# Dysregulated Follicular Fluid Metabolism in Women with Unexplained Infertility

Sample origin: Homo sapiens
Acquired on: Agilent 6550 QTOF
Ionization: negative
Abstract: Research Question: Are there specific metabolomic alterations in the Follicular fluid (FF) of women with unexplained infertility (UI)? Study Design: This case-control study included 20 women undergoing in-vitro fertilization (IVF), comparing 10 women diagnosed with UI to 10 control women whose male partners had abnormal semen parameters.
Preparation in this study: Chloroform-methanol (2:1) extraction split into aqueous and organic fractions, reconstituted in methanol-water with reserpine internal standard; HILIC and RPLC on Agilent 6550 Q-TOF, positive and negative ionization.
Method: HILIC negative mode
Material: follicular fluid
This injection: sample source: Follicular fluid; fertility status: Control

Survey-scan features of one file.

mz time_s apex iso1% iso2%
208.862 9 8.3e2 - -
161.926 10 3.5e2 - -
176.935 11 9.9e2 - -
189.870 11 3.8e2 - -
163.002 12 5.1e2 - -
158.947 13 3.8e2 - -
234.841 13 3.4e2 - -
114.988 14 4.7e2 - -
185.877 14 4.5e2 - -
418.605 14 3.3e2 - -
231.867 15 4.8e2 - -
196.942 15 3.5e2 - -
225.828 16 4.3e2 - -
217.865 17 7.3e2 - -
162.019 17 5.8e2 - -
198.887 17 5.3e2 - -
110.908 19 3.7e2 - -
245.093 21 4.5e2 - -
344.998 21 3.9e2 - -
267.845 22 4.3e2 - -
611.062 22 3.8e2 - -
208.934 22 2.9e2 - -
415.647 23 9.5e2 - -
198.855 23 5.9e2 - -
190.893 23 4.4e2 - -
121.029 23 3.6e2 - -
126.881 24 3.5e2 - -
217.860 25 7.2e2 - -
234.868 25 6.3e2 - -
265.849 25 6.1e2 - -
190.856 25 6.0e2 - -
172.889 25 5.0e2 - -
239.902 25 4.6e2 - -
263.844 25 4.4e2 - -
268.871 26 4.8e2 - -
172.956 27 4.2e2 - -
171.015 27 3.9e2 - -
246.926 27 3.9e2 - -
315.832 28 6.1e2 - -
206.843 28 6.0e2 - -
272.838 28 4.9e2 - -
232.924 28 3.3e2 - -
249.038 28 3.0e2 - -
184.949 29 8.1e2 - -
176.825 29 6.7e2 - -
134.893 29 4.8e2 - -
185.881 29 4.8e2 - -
154.973 31 6.3e2 - -
262.919 32 3.3e2 - -
170.988 33 5.5e2 - -
150.862 33 5.1e2 - -
212.872 33 4.0e2 - -
283.263 34 5.8e2 - -
225.896 34 4.0e2 - -
180.975 35 7.2e2 - -
138.868 35 5.9e2 - -
135.899 35 5.9e2 - -
196.943 35 4.7e2 - -
194.859 36 6.4e2 - -
152.978 36 6.0e2 - -
214.882 36 3.6e2 - -
168.949 37 6.5e2 - -
120.937 38 1.0e3 - -
856.323 45 1.1e3 - -
761.835 45 1.1e3 - -
802.814 45 9.6e2 - -
249.955 78 1.0e3 - -
118.029 82 1.0e3 - -
402.849 86 9.6e2 - -
545.011 86 8.7e2 - -
264.990 86 8.3e2 - -
267.943 91 1.0e3 - -
266.912 91 9.4e2 - -
354.936 91 9.3e2 - -
230.953 91 8.8e2 - -
543.022 91 7.8e2 - -
301.950 101 1.0e3 - -
267.848 101 7.4e2 - -
133.012 110 7.0e2 - -
300.047 110 7.0e2 - -
143.865 115 1.1e3 - -
183.912 115 9.2e2 - -
288.858 115 7.3e2 - -
265.878 118 7.7e2 - -
292.825 118 7.5e2 - -
348.989 118 5.6e2 - -
200.923 118 4.9e2 - -
242.990 118 4.4e2 - -
150.886 120 9.5e2 - -
410.964 120 9.5e2 - -
212.940 120 8.9e2 - -
294.824 120 8.7e2 - -
183.879 120 7.8e2 - -
412.963 120 7.5e2 - -
123.900 120 4.2e2 - -
185.875 123 9.2e2 - -
136.931 123 7.7e2 - -
415.007 123 7.2e2 - -
126.903 123 6.3e2 - -
326.758 123 6.2e2 - -
176.009 123 5.6e2 - -
158.082 123 5.0e2 - -
182.985 123 5.0e2 - -
154.974 123 4.7e2 - -
317.099 123 4.3e2 - -
266.802 125 1.1e3 - -
264.848 125 4.8e2 - -
256.956 125 3.7e2 - -
363.038 126 3.8e2 - -
220.985 126 3.3e2 - -
173.103 126 3.3e2 - -
230.849 128 1.0e3 - -
236.865 128 8.6e2 - -
119.914 128 8.5e2 - -
168.948 128 7.1e2 - -
230.956 128 6.5e2 - -
216.924 128 6.4e2 - -
222.886 128 5.9e2 - -
292.880 128 5.3e2 - -
404.725 128 5.1e2 - -
281.853 128 4.4e2 - -
288.806 128 4.1e2 - -
358.045 128 4.0e2 - -
123.007 128 2.9e2 - -
232.915 129 6.6e2 - -
146.938 129 5.8e2 - -
218.873 129 4.1e2 - -
114.986 129 2.5e2 - -
185.877 130 9.1e2 - -
136.914 130 9.1e2 - -
161.948 130 6.5e2 - -
137.024 130 5.5e2 - -
270.844 130 5.3e2 - -
261.845 130 4.5e2 - -
260.787 130 4.4e2 - -
412.737 130 3.7e2 - -
272.841 133 6.4e2 - -
241.920 133 5.9e2 - -
238.931 133 5.3e2 - -
332.843 133 3.1e2 - -
344.771 133 2.8e2 - -
125.023 133 2.5e2 - -
279.856 135 7.4e2 - -
247.039 135 5.7e2 - -
154.972 135 5.5e2 - -
170.944 136 8.1e2 - -
208.843 136 7.7e2 - -
350.787 136 7.0e2 - -
272.799 136 6.7e2 - -
110.907 136 6.4e2 - -
150.946 136 5.9e2 - -
190.927 136 5.0e2 - -
162.999 136 4.9e2 - -
243.915 136 3.8e2 - -
324.758 136 3.8e2 - -
346.759 136 3.7e2 - -
193.859 136 3.4e2 - -
207.043 137 8.1e2 - -
165.843 137 7.0e2 - -
255.231 137 6.7e2 - -
311.014 137 5.6e2 - -
328.803 137 4.9e2 - -
328.756 137 4.6e2 - -
286.857 137 3.7e2 - -
152.882 138 1.0e3 - -
215.867 138 9.6e2 - -
309.028 138 7.8e2 - -
453.075 138 5.3e2 - -
470.924 138 4.9e2 - -
117.054 140 8.4e2 - -
210.842 140 7.1e2 - -
253.827 140 4.3e2 - -
316.878 140 4.2e2 - -
306.080 140 4.1e2 - -
218.987 140 3.0e2 - -
217.851 141 1.1e3 - -
138.917 141 8.7e2 - -
317.830 141 6.0e2 - -
208.913 141 5.3e2 - -
339.084 141 5.0e2 - -
176.009 141 5.0e2 - -
146.961 141 4.2e2 - -
257.071 141 3.7e2 - -
164.956 142 8.3e2 - -
140.916 142 7.2e2 - -
238.878 142 5.3e2 - -
196.858 142 5.2e2 - -
288.807 142 5.1e2 - -
304.915 142 4.6e2 - -
256.957 142 4.5e2 - -
276.884 142 2.5e2 - -
230.845 144 8.4e2 - -
150.883 144 8.2e2 - -
239.902 144 6.9e2 - -
330.801 144 4.8e2 - -
282.842 144 4.3e2 - -
180.862 144 4.1e2 - -
126.902 144 3.9e2 - -
172.890 144 3.9e2 - -
181.837 146 8.9e2 - -
335.926 146 3.7e2 - -
115.038 147 7.9e2 - -
262.783 147 6.8e2 - -
126.880 147 6.0e2 - -
151.919 147 5.4e2 - -
184.946 147 5.0e2 - -
176.822 148 7.0e2 - -
133.014 148 6.2e2 - -
100.904 148 4.5e2 - -
128.891 149 9.9e2 - -
116.994 149 7.0e2 - -
264.781 149 5.4e2 - -
224.979 149 5.3e2 - -
156.954 149 4.8e2 - -
317.096 149 4.0e2 - -
161.873 149 4.0e2 - -
190.892 149 3.3e2 - -
355.006 150 7.1e2 - -
255.233 150 5.3e2 - -
261.847 150 5.2e2 - -
363.036 150 3.5e2 - -
193.859 150 3.3e2 - -
170.892 151 1.1e3 - -
138.914 151 7.7e2 - -
286.861 151 4.9e2 - -
176.044 151 4.5e2 - -
274.885 151 4.4e2 - -
335.065 151 3.1e2 - -
315.832 152 7.0e2 - -
346.766 152 5.5e2 - -
150.983 152 5.3e2 - -
210.947 152 4.0e2 - -
134.988 152 3.5e2 - -
411.649 152 3.1e2 - -
152.977 153 8.1e2 - -
168.020 153 6.9e2 - -
332.845 153 3.7e2 - -
208.843 156 6.7e2 - -
101.924 156 4.1e2 - -
188.892 156 3.3e2 - -
243.879 156 3.2e2 - -
230.955 158 7.9e2 - -
296.050 158 6.6e2 - -
312.874 158 5.2e2 - -
123.900 158 4.4e2 - -
230.848 159 1.0e3 - -
305.016 159 8.1e2 - -
148.948 159 7.2e2 - -
258.817 159 6.3e2 - -
258.977 159 6.0e2 - -
156.954 159 5.8e2 - -
247.040 159 5.7e2 - -
182.954 159 5.5e2 - -
355.002 159 5.3e2 - -
228.961 159 4.7e2 - -
253.043 159 4.6e2 - -
264.992 159 3.5e2 - -
362.976 159 3.4e2 - -
270.796 160 7.0e2 - -
214.879 160 4.8e2 - -
127.003 160 4.7e2 - -
143.865 161 7.7e2 - -
154.957 161 5.9e2 - -
292.824 161 5.7e2 - -
113.022 161 5.0e2 - -
110.908 161 4.8e2 - -
202.802 161 4.8e2 - -
225.897 161 4.2e2 - -
182.895 161 4.0e2 - -
112.904 161 2.9e2 - -
410.743 161 2.7e2 - -
268.797 162 1.1e3 - -
135.900 162 7.6e2 - -
354.782 162 4.9e2 - -
410.969 162 4.8e2 - -
218.874 162 4.3e2 - -
216.925 163 8.3e2 - -
235.926 163 4.7e2 - -
228.991 163 3.9e2 - -
184.950 164 7.1e2 - -
256.954 164 5.1e2 - -
200.920 164 4.8e2 - -
189.869 164 4.7e2 - -
344.765 164 4.1e2 - -
234.913 164 3.3e2 - -
263.847 165 8.5e2 - -
275.087 165 8.2e2 - -
165.841 165 7.8e2 - -
210.950 165 5.3e2 - -
260.786 165 4.6e2 - -
288.808 165 4.3e2 - -
185.875 166 8.1e2 - -
453.074 166 4.9e2 - -
425.079 168 1.1e3 - -
357.048 168 9.9e2 - -
138.915 168 8.7e2 - -
176.825 168 6.5e2 - -
272.841 168 5.4e2 - -
104.928 168 5.0e2 - -
447.060 168 4.9e2 - -
314.877 168 4.4e2 - -
193.861 168 4.2e2 - -
204.955 168 3.5e2 - -
335.068 168 3.2e2 - -
194.862 170 7.4e2 - -
163.002 170 4.5e2 - -
272.799 170 4.2e2 - -
172.959 170 3.7e2 - -
187.872 171 9.7e2 - -
253.827 171 5.9e2 - -
575.120 171 4.3e2 - -
281.851 171 4.1e2 - -
123.901 171 3.6e2 - -
328.754 171 3.0e2 - -
138.869 172 5.3e2 - -
188.859 172 5.0e2 - -
196.856 172 4.7e2 - -
270.846 172 4.3e2 - -
137.899 172 2.9e2 - -
130.887 173 9.6e2 - -
232.915 173 5.2e2 - -
200.920 173 4.8e2 - -
348.991 173 4.2e2 - -
158.891 174 8.2e2 - -
173.830 174 6.6e2 - -
185.874 174 6.6e2 - -
239.901 174 5.7e2 - -
332.845 174 4.0e2 - -
328.803 174 3.8e2 - -
138.918 175 9.3e2 - -
413.649 175 5.0e2 - -
208.840 176 6.2e2 - -
202.801 176 5.2e2 - -
275.879 176 3.4e2 - -
183.911 177 7.7e2 - -
154.974 177 7.1e2 - -
156.954 177 4.8e2 - -
165.899 177 4.7e2 - -
175.959 177 4.5e2 - -
261.846 177 4.3e2 - -
168.023 177 4.2e2 - -
171.017 177 4.1e2 - -
229.873 179 9.1e2 - -
230.845 179 7.7e2 - -
212.881 179 5.8e2 - -
190.928 179 5.6e2 - -
411.653 179 4.8e2 - -
234.979 179 4.3e2 - -
161.927 179 4.1e2 - -
123.007 179 3.9e2 - -
189.869 179 3.8e2 - -
128.890 181 7.7e2 - -
216.928 181 6.0e2 - -
170.987 181 5.4e2 - -
184.946 181 5.2e2 - -
286.809 181 4.9e2 - -
198.918 183 8.4e2 - -
263.912 183 7.5e2 - -
208.866 183 4.7e2 - -
294.885 183 3.7e2 - -
299.889 184 1.0e3 - -
232.983 184 9.6e2 - -
170.892 184 8.7e2 - -
206.869 184 6.9e2 - -
301.885 184 6.9e2 - -
300.049 184 5.8e2 - -
123.901 184 4.8e2 - -
274.885 184 3.2e2 - -
315.831 186 8.5e2 - -
194.859 186 4.7e2 - -
226.994 186 3.6e2 - -
172.959 186 3.5e2 - -
181.896 189 1.0e3 - -
191.982 189 1.0e3 - -
213.967 189 7.6e2 - -
477.040 189 6.8e2 - -
165.838 189 5.1e2 - -
165.902 189 4.2e2 - -
100.904 189 3.9e2 - -
116.996 189 3.8e2 - -
180.971 191 1.0e3 - -
133.013 191 6.9e2 - -
601.147 191 4.8e2 - -
453.073 191 4.1e2 - -
104.926 191 4.0e2 - -
535.002 191 3.1e2 - -
186.867 194 9.8e2 - -
247.041 194 5.9e2 - -
357.047 194 5.4e2 - -
288.119 194 5.1e2 - -
184.950 194 5.1e2 - -
176.913 194 4.1e2 - -
538.956 196 4.6e2 - -
217.849 197 1.1e3 - -
338.047 197 1.1e3 - -
546.950 197 1.0e3 - -
256.821 197 9.2e2 - -
904.080 197 9.2e2 52 -
586.959 197 8.8e2 - -
663.176 197 8.7e2 - -
